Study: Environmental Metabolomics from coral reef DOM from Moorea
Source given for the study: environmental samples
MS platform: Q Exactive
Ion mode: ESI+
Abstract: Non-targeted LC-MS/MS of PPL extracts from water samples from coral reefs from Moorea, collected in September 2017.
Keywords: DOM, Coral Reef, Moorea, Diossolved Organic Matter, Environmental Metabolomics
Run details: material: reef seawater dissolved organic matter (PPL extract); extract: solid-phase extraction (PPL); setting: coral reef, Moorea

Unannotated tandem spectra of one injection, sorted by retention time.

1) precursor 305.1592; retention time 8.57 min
# MZ | Int.
111.0077 | 0.043
129.0183 | 1.000
139.0027 | 0.148
147.0289 | 0.032
157.0134 | 0.191
185.0810 | 0.359

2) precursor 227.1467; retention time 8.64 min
# MZ | Int.
77.0059 | 0.031
79.0545 | 0.012
81.0701 | 0.071
83.0857 | 0.019
93.0699 | 0.029
95.0856 | 0.115
100.1122 | 0.025
107.0856 | 0.051
109.1013 | 0.040
121.1013 | 0.061
123.1170 | 0.017
135.1168 | 0.037
137.1323 | 0.012
149.1328 | 0.012
151.1483 | 0.022
175.1487 | 0.015
177.1639 | 0.116
227.1467 | 1.000

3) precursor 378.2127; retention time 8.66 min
# MZ | Int.
79.0545 | 0.359
93.0700 | 0.451
121.1013 | 1.000
139.1120 | 0.029
181.1223 | 0.025
241.1431 | 0.040
301.1646 | 0.079

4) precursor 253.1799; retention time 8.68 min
# MZ | Int.
81.0701 | 0.135
93.0699 | 0.126
95.0856 | 0.214
97.0649 | 0.161
107.0856 | 0.170
109.1012 | 0.130
119.0856 | 0.325
121.1013 | 0.353
133.1012 | 0.421
135.1168 | 0.147
147.1169 | 0.181
159.1170 | 0.255
173.1326 | 0.164
175.1483 | 0.378
179.1068 | 0.208
199.1482 | 0.235
217.1590 | 1.000
235.1694 | 0.595

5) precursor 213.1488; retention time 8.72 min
# MZ | Int.
81.0701 | 0.037
83.0857 | 0.059
93.0700 | 0.021
99.0805 | 0.024
109.0649 | 0.056
111.0806 | 0.031
127.0755 | 1.000
135.1171 | 0.022
139.0755 | 0.119
153.1276 | 0.035
167.1433 | 0.029
171.1381 | 0.043
195.1382 | 0.516
213.1484 | 0.151

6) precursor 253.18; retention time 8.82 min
# MZ | Int.
81.0701 | 0.239
85.0649 | 0.537
93.0699 | 0.260
95.0492 | 0.897
95.0856 | 0.325
105.0700 | 0.254
107.0856 | 0.498
109.1013 | 0.215
113.0598 | 0.256
119.0856 | 0.382
121.1013 | 0.444
127.0755 | 1.000
133.1012 | 0.379
159.1170 | 0.454
175.1483 | 0.326
199.1482 | 0.345
217.1590 | 0.747
235.1694 | 0.621

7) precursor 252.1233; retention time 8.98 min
# MZ | Int.
81.0701 | 0.020
95.0855 | 0.019
109.1013 | 0.023
175.1120 | 0.021
178.0499 | 0.045
196.0605 | 0.913
217.1591 | 0.037
224.0920 | 0.914
252.1230 | 1.000

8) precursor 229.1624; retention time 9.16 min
# MZ | Int.
77.0058 | 0.054
81.0701 | 0.074
83.0857 | 0.066
87.0263 | 0.008
91.0213 | 0.045
93.0699 | 0.011
95.0856 | 0.096
97.1013 | 0.081
105.0370 | 0.034
107.0857 | 0.011
109.1013 | 0.125
111.1169 | 0.023
119.0525 | 0.018
121.1012 | 0.014
123.1169 | 0.113
137.1324 | 0.016
179.1796 | 0.039
229.1622 | 1.000

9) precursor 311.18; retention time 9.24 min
# MZ | Int.
111.0440 | 0.045
153.0547 | 0.090
181.0496 | 0.048
181.1223 | 0.027
191.1066 | 0.049
209.1173 | 1.000
237.1122 | 0.815
255.1227 | 0.156
293.1745 | 0.072

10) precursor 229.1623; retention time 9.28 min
# MZ | Int.
77.0058 | 0.062
81.0701 | 0.088
83.0857 | 0.068
91.0213 | 0.031
93.0700 | 0.013
95.0856 | 0.132
97.1013 | 0.089
105.0370 | 0.029
107.0856 | 0.014
109.1013 | 0.140
111.1169 | 0.023
119.0526 | 0.027
121.1013 | 0.018
123.1169 | 0.105
133.0682 | 0.014
137.1326 | 0.021
179.1796 | 0.046
229.1621 | 1.000

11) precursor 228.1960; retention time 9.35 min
# MZ | Int.
81.0701 | 0.388
83.0857 | 0.363
93.0700 | 0.130
95.0856 | 1.000
97.1013 | 0.291
107.0856 | 0.078
109.1013 | 0.629
111.0805 | 0.104
119.0857 | 0.187
123.1170 | 0.092
133.1012 | 0.221
137.0962 | 0.098
147.1169 | 0.130
151.1483 | 0.129
175.1483 | 0.772
193.1589 | 0.287
211.1696 | 0.096
228.1965 | 0.131

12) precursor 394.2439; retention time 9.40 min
# MZ | Int.
111.0077 | 0.022
129.0183 | 1.000
139.0027 | 0.052
157.0133 | 0.138
183.0656 | 0.041
185.0810 | 0.804
203.0914 | 0.035
213.0759 | 0.029
257.1375 | 0.036
259.1540 | 0.149
341.1966 | 0.115
359.2082 | 0.083
377.2632 | 0.106

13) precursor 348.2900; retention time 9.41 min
# MZ | Int.
85.1013 | 0.194
88.0758 | 0.047
100.0757 | 0.036
127.1482 | 0.016
135.0804 | 0.035
177.1275 | 0.008
191.1432 | 0.012
222.1490 | 0.101
261.2213 | 0.030
295.0685 | 0.006
348.2901 | 1.000

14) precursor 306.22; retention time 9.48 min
# MZ | Int.
85.1013 | 0.020
135.0806 | 0.006
180.1384 | 0.013
261.2216 | 0.007
265.1608 | 0.007
306.2215 | 1.000

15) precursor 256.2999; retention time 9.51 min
# MZ | Int.
144.1749 | 0.136
256.3000 | 1.000

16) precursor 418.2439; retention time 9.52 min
# MZ | Int.
83.0493 | 0.041
101.0598 | 0.197
111.0441 | 0.510
129.0547 | 0.584
147.0652 | 0.159
183.1017 | 0.252
201.1122 | 1.000
255.1590 | 0.056
311.1483 | 0.039
329.1595 | 0.119
383.2074 | 0.021
401.2173 | 0.276

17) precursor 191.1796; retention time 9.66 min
# MZ | Int.
79.0545 | 0.060
83.0857 | 0.170
91.0544 | 0.133
93.0700 | 0.231
95.0856 | 0.042
105.0700 | 0.107
107.0856 | 0.494
109.1013 | 0.043
117.0700 | 0.022
119.0857 | 0.285
120.0935 | 0.056
121.1013 | 0.338
133.1013 | 0.069
135.1169 | 1.000
137.0962 | 0.031
148.1248 | 0.026
149.1327 | 0.115
191.1796 | 0.191

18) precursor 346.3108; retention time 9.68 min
# MZ | Int.
83.0857 | 0.006
91.0544 | 0.015
114.0915 | 0.017
114.1278 | 0.134
121.0648 | 0.045
126.1276 | 0.009
135.0805 | 0.008
163.1115 | 0.006
177.1275 | 0.093
233.1902 | 0.199
234.1852 | 0.005
254.2480 | 0.007
264.2319 | 0.008
290.2478 | 0.008
328.2995 | 0.022
346.3100 | 1.000

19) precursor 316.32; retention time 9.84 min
# MZ | Int.
85.1013 | 0.078
88.0758 | 0.522
106.0863 | 1.000
298.3101 | 0.054

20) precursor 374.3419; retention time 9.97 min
# MZ | Int.
83.0857 | 0.056
85.1013 | 1.000
114.1278 | 0.970
126.1278 | 0.171
127.1482 | 0.103
135.0804 | 0.234
166.1228 | 0.193
177.1273 | 0.046
191.1399 | 0.061
248.1947 | 0.153
261.2142 | 0.147
292.2539 | 0.136
356.3170 | 0.053

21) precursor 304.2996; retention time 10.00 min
# MZ | Int.
91.0542 | 0.384
212.2373 | 0.226
304.2993 | 1.000

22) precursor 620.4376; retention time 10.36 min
# MZ | Int.
87.0442 | 0.176
89.0598 | 1.000
121.0648 | 0.235
131.0704 | 0.061
133.0860 | 0.725
147.0805 | 0.146
149.0962 | 0.056
165.0912 | 0.167
177.1124 | 0.238
209.1171 | 0.065
233.1901 | 0.289
259.2055 | 0.040
270.3156 | 0.037
277.2161 | 0.420
321.2427 | 0.091
491.2845 | 0.081
603.4110 | 0.164
620.4377 | 0.064

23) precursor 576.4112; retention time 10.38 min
# MZ | Int.
87.0442 | 0.143
89.0598 | 1.000
121.0648 | 0.336
131.0702 | 0.057
133.0860 | 0.703
147.0806 | 0.158
149.0961 | 0.050
165.0912 | 0.224
177.1125 | 0.209
209.1173 | 0.077
233.1901 | 0.286
270.3154 | 0.689
271.3187 | 0.094
277.2161 | 0.464
321.2426 | 0.101
447.2590 | 0.146
559.3843 | 0.206
576.4106 | 0.067

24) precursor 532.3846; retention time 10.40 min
# MZ | Int.
87.0443 | 0.114
89.0598 | 1.000
93.0700 | 0.055
121.0649 | 0.436
133.0860 | 0.776
147.0805 | 0.165
165.0912 | 0.334
177.1124 | 0.241
191.1069 | 0.047
209.1175 | 0.152
221.1385 | 0.047
233.1902 | 0.354
277.2162 | 0.510
315.1808 | 0.050
321.2426 | 0.110
403.2330 | 0.358
515.3586 | 0.325
532.3827 | 0.057

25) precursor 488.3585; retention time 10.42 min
# MZ | Int.
87.0442 | 0.094
89.0598 | 1.000
93.0700 | 0.085
121.0649 | 0.619
133.0860 | 0.697
147.0806 | 0.150
149.0966 | 0.043
165.0912 | 0.499
177.1125 | 0.226
209.1174 | 0.188
233.1902 | 0.283
271.1550 | 0.058
277.2162 | 0.436
315.1803 | 0.051
321.2427 | 0.082
359.2068 | 0.819
447.3473 | 0.043
471.3322 | 0.427

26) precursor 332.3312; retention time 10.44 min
# MZ | Int.
91.0543 | 0.334
240.2687 | 0.193
332.3309 | 1.000

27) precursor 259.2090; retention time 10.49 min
# MZ | Int.
77.0058 | 0.126
81.0700 | 0.034
83.0857 | 0.135
85.1013 | 0.049
87.0264 | 0.031
91.0212 | 0.043
95.0856 | 0.035
97.1012 | 0.110
101.0420 | 0.019
105.0369 | 0.033
109.1012 | 0.021
111.1168 | 0.038
115.0577 | 0.021
119.0525 | 0.027
133.0682 | 0.027
147.0837 | 0.022
161.0995 | 0.021
259.2089 | 1.000

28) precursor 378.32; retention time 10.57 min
# MZ | Int.
111.0076 | 0.009
129.0182 | 0.405
139.0027 | 0.014
157.0133 | 0.032
185.0809 | 0.298
259.1540 | 0.052
378.3159 | 1.000

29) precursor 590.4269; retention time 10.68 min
# MZ | Int.
85.1013 | 0.215
87.0441 | 0.141
89.0598 | 1.000
121.0648 | 0.302
133.0860 | 0.783
135.0806 | 0.093
147.0804 | 0.135
149.0963 | 0.141
163.1117 | 0.082
165.0909 | 0.208
177.1124 | 0.225
209.1167 | 0.080
247.2056 | 0.214
270.3156 | 0.283
291.2317 | 0.439
335.2582 | 0.092
447.2595 | 0.083
573.4013 | 0.142

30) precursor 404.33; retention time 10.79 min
# MZ | Int.
111.0077 | 0.017
129.0183 | 0.528
130.0217 | 0.180
139.0026 | 0.103
140.0060 | 0.043
157.0133 | 0.253
158.0166 | 0.103
185.0809 | 0.245
186.0843 | 0.192
213.0756 | 0.018
214.0795 | 0.016
217.0345 | 0.042
218.0378 | 0.027
259.1538 | 0.027
260.1574 | 0.054
404.3318 | 1.000

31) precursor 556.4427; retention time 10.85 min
# MZ | Int.
85.1013 | 0.161
87.0442 | 0.047
89.0598 | 1.000
97.1012 | 0.037
99.1169 | 0.021
111.1169 | 0.027
117.0911 | 0.067
131.0704 | 0.025
133.0860 | 0.550
169.1955 | 0.022
177.1123 | 0.179
213.2218 | 0.024
221.1382 | 0.023
257.2477 | 0.077
301.2735 | 0.042
371.2277 | 0.047
447.3468 | 0.033
539.4159 | 0.073

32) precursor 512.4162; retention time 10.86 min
# MZ | Int.
85.1013 | 0.171
87.0442 | 0.035
89.0598 | 1.000
97.1013 | 0.039
99.1168 | 0.028
111.1169 | 0.035
117.0911 | 0.053
133.0860 | 0.575
169.1952 | 0.021
177.1123 | 0.167
213.2210 | 0.022
221.1385 | 0.029
257.2476 | 0.071
301.2734 | 0.050
327.2013 | 0.080
447.3474 | 0.031
495.3891 | 0.129

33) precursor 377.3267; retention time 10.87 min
# MZ | Int.
81.0700 | 0.028
83.0857 | 0.026
85.1013 | 0.436
89.0598 | 1.000
95.0855 | 0.029
97.1015 | 0.025
99.1168 | 0.031
107.0704 | 0.070
109.1014 | 0.026
111.1170 | 0.038
133.0860 | 0.475
151.0966 | 0.083
177.1123 | 0.096
195.1228 | 0.472
336.2448 | 0.040

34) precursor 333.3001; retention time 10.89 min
# MZ | Int.
85.1014 | 0.561
89.0598 | 1.000
95.0856 | 0.041
107.0705 | 0.059
109.1013 | 0.032
119.0855 | 0.033
133.0860 | 0.220
133.1008 | 0.037
147.1169 | 0.037
151.0966 | 0.575
159.1170 | 0.036
161.1326 | 0.033
173.1325 | 0.038
175.1485 | 0.032
187.1482 | 0.035
201.1641 | 0.032
227.1794 | 0.033
283.2420 | 0.190

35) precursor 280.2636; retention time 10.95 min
# MZ | Int.
81.0701 | 0.807
83.0857 | 0.466
93.0699 | 0.217
95.0856 | 0.938
97.1012 | 0.380
109.1013 | 0.658
121.1013 | 0.328
123.1169 | 0.376
133.1012 | 0.308
135.1169 | 0.240
147.1169 | 0.286
149.1326 | 0.223
161.1326 | 0.241
163.1483 | 0.209
175.1483 | 0.199
245.2264 | 0.815
263.2369 | 1.000
280.2625 | 0.946

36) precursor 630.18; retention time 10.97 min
# MZ | Int.
91.0574 | 0.220
167.0555 | 0.029
223.0638 | 0.363
225.0430 | 0.299
227.0223 | 0.051
268.9781 | 0.040
281.0506 | 0.104
283.0302 | 0.052
285.0094 | 0.277
297.0821 | 0.101
299.0613 | 1.000
303.0197 | 0.024
355.0701 | 0.643
359.0287 | 0.079
371.1014 | 0.070
373.0807 | 0.069
429.0888 | 0.068
447.3472 | 0.024

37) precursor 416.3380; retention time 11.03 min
# MZ | Int.
81.0701 | 0.031
91.0543 | 0.056
93.0700 | 1.000
105.0700 | 0.049
107.0856 | 0.051
111.1169 | 0.465
113.0962 | 0.022
129.1275 | 0.061
133.1013 | 0.931
151.1119 | 0.926
168.1385 | 0.036
199.1694 | 0.156
416.3340 | 0.050

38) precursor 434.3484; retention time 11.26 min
# MZ | Int.
95.0855 | 0.024
109.1012 | 0.047
111.1169 | 1.000
119.0856 | 0.033
137.0962 | 0.103
154.1230 | 0.021
169.1222 | 0.034
186.1490 | 0.087
187.1332 | 0.027
199.1694 | 0.435
201.1487 | 0.069

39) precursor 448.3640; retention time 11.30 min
# MZ | Int.
91.0543 | 0.100
93.0700 | 0.036
111.1169 | 0.380
119.0856 | 1.000
125.0962 | 0.041
136.1122 | 0.107
151.1119 | 0.258
168.1385 | 0.058
199.1694 | 0.180

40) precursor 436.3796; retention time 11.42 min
# MZ | Int.
87.0443 | 0.045
95.0856 | 0.030
109.1014 | 0.146
111.1170 | 0.024
119.0857 | 0.032
136.1123 | 0.024
137.0963 | 0.050
154.1229 | 0.882
163.0965 | 0.025
171.1384 | 0.042
172.1335 | 1.000
418.3684 | 0.044

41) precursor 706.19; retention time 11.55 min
# MZ | Int.
91.0575 | 0.839
167.0557 | 0.180
223.0641 | 0.441
225.0428 | 0.498
281.0510 | 0.103
285.0093 | 0.651
299.0616 | 0.817
301.0580 | 0.116
303.0375 | 0.201
355.0705 | 1.000
357.0678 | 0.155
359.0286 | 0.709
361.0269 | 0.101
371.0641 | 0.090
373.0688 | 0.150
415.0379 | 0.096
429.0861 | 0.176
447.0827 | 0.152

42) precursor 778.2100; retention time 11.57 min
# MZ | Int.
91.0574 | 0.493
149.0451 | 0.065
167.0556 | 0.192
223.0639 | 0.586
225.0432 | 0.448
227.0222 | 0.074
268.9785 | 0.074
281.0504 | 0.104
283.0304 | 0.043
285.0095 | 0.432
297.0823 | 0.068
299.0615 | 1.000
303.0205 | 0.053
355.0703 | 0.958
359.0289 | 0.457
371.1020 | 0.146
373.0807 | 0.099
429.0890 | 0.306

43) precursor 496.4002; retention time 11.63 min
# MZ | Int.
111.1170 | 1.000
151.0754 | 0.045
163.1116 | 0.035
192.1382 | 0.023
199.1694 | 0.552
207.1385 | 0.034
219.1749 | 0.037
248.2012 | 0.079
263.2006 | 0.437
447.3484 | 0.028

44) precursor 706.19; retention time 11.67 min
# MZ | Int.
91.0575 | 0.465
149.0453 | 0.047
167.0555 | 0.181
223.0641 | 0.789
225.0430 | 0.458
227.0213 | 0.047
237.0793 | 0.176
281.0500 | 0.132
285.0101 | 0.132
299.0618 | 1.000
344.9743 | 0.038
355.0706 | 0.712
359.0288 | 0.406
361.1116 | 0.075
417.0361 | 0.065
429.0886 | 0.312
447.3418 | 0.041
629.1470 | 0.042

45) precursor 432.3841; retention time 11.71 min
# MZ | Int.
81.0701 | 0.129
83.0858 | 0.045
91.0542 | 0.084
93.0700 | 1.000
95.0857 | 0.047
97.1012 | 0.050
98.0965 | 0.191
105.0698 | 0.061
107.0856 | 0.135
109.1014 | 0.047
110.0966 | 0.201
125.0959 | 0.053
133.1012 | 0.794
150.1278 | 0.170
151.1118 | 0.559
168.1384 | 0.419
265.2524 | 0.048
282.2788 | 0.110

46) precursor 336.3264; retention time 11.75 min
# MZ | Int.
81.0701 | 0.895
83.0858 | 0.457
93.0699 | 0.238
95.0856 | 1.000
97.1013 | 0.497
107.0857 | 0.170
109.1012 | 0.654
111.1168 | 0.175
119.0857 | 0.208
121.1013 | 0.288
123.1168 | 0.318
133.1010 | 0.255
135.1166 | 0.274
147.1173 | 0.213
161.1326 | 0.166
301.2888 | 0.394
319.2999 | 0.761
336.3249 | 0.233

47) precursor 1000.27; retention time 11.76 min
# MZ | Int.
91.0574 | 0.598
149.0446 | 0.102
167.0558 | 0.209
223.0640 | 0.462
225.0432 | 0.426
227.0228 | 0.073
268.9777 | 0.088
281.0508 | 0.104
285.0096 | 0.551
299.0615 | 1.000
303.0208 | 0.089
355.0702 | 0.974
359.0292 | 0.602
371.1019 | 0.196
373.0800 | 0.081
418.9956 | 0.076
429.0888 | 0.262
447.3462 | 0.068

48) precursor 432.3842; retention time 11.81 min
# MZ | Int.
81.0702 | 0.120
83.0854 | 0.049
91.0544 | 0.081
93.0700 | 1.000
95.0852 | 0.059
97.1011 | 0.043
98.0964 | 0.099
105.0700 | 0.086
107.0856 | 0.111
109.1014 | 0.095
110.0965 | 0.208
133.1013 | 0.848
150.1283 | 0.149
151.1120 | 0.556
168.1385 | 0.495
247.2417 | 0.043
265.2516 | 0.046
282.2791 | 0.181

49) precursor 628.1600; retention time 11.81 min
# MZ | Int.
91.0575 | 0.580
149.0451 | 0.153
167.0557 | 0.478
223.0639 | 0.319
225.0433 | 0.523
227.0226 | 0.142
281.0508 | 0.107
283.0306 | 0.170
285.0095 | 0.279
297.0466 | 0.364
299.0616 | 1.000
355.0702 | 0.326
359.0288 | 0.485
371.0653 | 0.429
418.9954 | 0.176
475.0043 | 0.222
493.0153 | 0.095
563.0756 | 0.105

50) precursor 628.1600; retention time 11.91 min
# MZ | Int.
91.0575 | 0.984
149.0448 | 0.214
167.0555 | 0.591
181.0717 | 0.092
223.0640 | 0.168
225.0429 | 0.307
227.0231 | 0.102
281.0517 | 0.117
283.0306 | 0.157
285.0096 | 0.500
297.0459 | 0.171
299.0616 | 1.000
355.0706 | 0.950
359.0291 | 0.498
371.0651 | 0.550
418.9954 | 0.225
445.0819 | 0.253
475.0030 | 0.398

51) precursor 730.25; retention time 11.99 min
# MZ | Int.
84.0498 | 0.066
91.0573 | 0.353
167.0560 | 0.106
181.2342 | 0.065
237.0796 | 0.296
255.2297 | 0.073
285.0085 | 0.229
292.8138 | 0.064
293.0874 | 1.000
297.0459 | 0.079
299.0620 | 0.076
355.0698 | 0.148
367.1083 | 0.484
476.3099 | 0.068
605.4224 | 0.113

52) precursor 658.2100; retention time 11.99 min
# MZ | Int.
91.0575 | 0.133
101.0600 | 0.024
167.0560 | 0.023
223.0641 | 0.082
225.0439 | 0.049
227.2012 | 0.177
237.0796 | 1.000
239.0954 | 0.023
253.0743 | 0.230
285.0102 | 0.151
299.0623 | 0.252
311.0990 | 0.040
355.0704 | 0.438
359.0285 | 0.086
371.1017 | 0.024
373.0818 | 0.042
429.0884 | 0.065
561.3969 | 0.098

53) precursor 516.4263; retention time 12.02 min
# MZ | Int.
81.0701 | 0.042
93.0700 | 0.063
95.0857 | 0.101
105.0699 | 0.062
107.0857 | 0.086
111.1169 | 0.510
125.0959 | 0.037
129.1277 | 0.034
131.0857 | 0.113
145.1013 | 0.175
159.1169 | 0.083
161.1326 | 0.328
187.1483 | 1.000
189.1638 | 0.096
199.1693 | 0.167
204.1750 | 0.059
219.1745 | 0.143
236.2012 | 0.163

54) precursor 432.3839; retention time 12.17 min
# MZ | Int.
81.0701 | 0.034
91.0543 | 0.201
93.0700 | 0.351
95.0855 | 0.040
109.0651 | 0.030
110.0966 | 0.049
117.0702 | 0.022
119.0857 | 0.762
121.1012 | 0.025
125.0960 | 0.028
136.1122 | 1.000
138.1279 | 0.035
151.1119 | 0.327
168.1385 | 0.433
282.2789 | 0.025
400.3573 | 0.056

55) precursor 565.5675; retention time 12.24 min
# MZ | Int.
281.2951 | 0.288
282.2791 | 1.000
299.3056 | 0.211
309.3262 | 0.282
310.3103 | 0.965
327.3369 | 0.199
565.5660 | 0.128

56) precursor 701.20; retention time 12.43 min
# MZ | Int.
91.0575 | 0.319
156.1751 | 0.057
167.0557 | 0.137
181.0714 | 0.086
225.0433 | 0.104
237.0796 | 1.000
238.0802 | 0.520
239.0954 | 0.109
285.0094 | 0.089
286.0096 | 0.066
299.0615 | 0.118
300.0622 | 0.068
355.0702 | 0.107
356.0704 | 0.120
359.0289 | 0.277
360.0294 | 0.306
429.0886 | 0.132
430.0900 | 0.238

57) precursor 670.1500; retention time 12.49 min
# MZ | Int.
91.0575 | 0.834
149.0451 | 0.273
167.0556 | 0.669
221.0846 | 0.134
225.0429 | 0.108
239.0952 | 0.601
281.0507 | 0.102
283.0299 | 0.100
285.0098 | 0.089
299.0615 | 1.000
344.9769 | 0.457
355.0706 | 0.149
359.0290 | 0.139
415.0370 | 0.648
460.9514 | 0.275
475.0041 | 0.147
478.9615 | 0.118
549.0225 | 0.116

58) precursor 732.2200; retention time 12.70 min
# MZ | Int.
91.0576 | 0.082
167.0558 | 0.032
181.0712 | 0.029
186.1495 | 0.026
223.0639 | 0.075
225.0430 | 0.032
237.0795 | 1.000
238.0802 | 0.119
239.0765 | 0.161
253.0743 | 0.094
285.0096 | 0.078
299.0618 | 0.126
311.0983 | 0.040
355.0705 | 0.158
359.0291 | 0.082
429.0887 | 0.062

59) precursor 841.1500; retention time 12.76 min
# MZ | Int.
91.0575 | 0.220
167.0553 | 0.108
168.0563 | 0.024
169.0529 | 0.028
223.0645 | 0.026
285.0100 | 0.023
299.0614 | 0.028
300.0625 | 0.025
301.0606 | 0.062
355.0710 | 0.033
357.0676 | 0.049
358.0685 | 0.032
359.0306 | 0.028
362.0292 | 0.023
418.0406 | 0.023
420.0002 | 0.020
421.9946 | 0.032
841.1549 | 1.000

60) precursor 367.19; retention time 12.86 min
# MZ | Int.
142.9387 | 0.792
282.8954 | 0.019
367.1887 | 1.000

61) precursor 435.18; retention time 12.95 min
# MZ | Int.
90.9757 | 0.025
119.0845 | 0.026
136.1111 | 0.028
142.9387 | 0.343
367.1894 | 1.000

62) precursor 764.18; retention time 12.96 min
# MZ | Int.
91.0575 | 0.943
149.0449 | 0.168
167.0556 | 0.430
223.0640 | 0.517
225.0429 | 0.595
227.0219 | 0.096
281.0510 | 0.102
285.0095 | 0.217
299.0615 | 1.000
344.9772 | 0.452
355.0702 | 0.327
359.0289 | 0.383
400.9827 | 0.108
415.0368 | 0.458
418.9955 | 0.678
447.3498 | 0.086
475.0036 | 0.131
489.0573 | 0.121

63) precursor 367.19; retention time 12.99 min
# MZ | Int.
142.9387 | 0.709
151.8184 | 0.018
288.0257 | 0.020
297.0452 | 0.072
367.1889 | 1.000

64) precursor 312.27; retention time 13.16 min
# MZ | Int.
84.9599 | 0.083
174.9002 | 0.045
191.9142 | 0.027
192.9109 | 0.101
202.8948 | 0.012
209.9257 | 0.014
210.9216 | 0.038
219.9094 | 0.024
220.9058 | 0.047
230.8909 | 0.017
237.9216 | 0.023
238.9168 | 0.025
247.9039 | 0.066
248.9007 | 0.146
265.9143 | 0.064
266.9115 | 0.076
271.9170 | 0.010
312.2684 | 1.000

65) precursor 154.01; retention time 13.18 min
# MZ | Int.
84.9599 | 0.994
89.0021 | 0.271
89.9510 | 0.169
89.9626 | 0.107
90.0008 | 0.632
99.0062 | 0.202
99.9872 | 0.186
101.0111 | 0.477
102.9703 | 0.180
112.9668 | 1.000
112.9781 | 0.174
113.0169 | 0.239
113.9637 | 0.227
117.9975 | 0.115
119.9571 | 0.136
130.9776 | 0.358
130.9892 | 0.287
141.9589 | 0.119
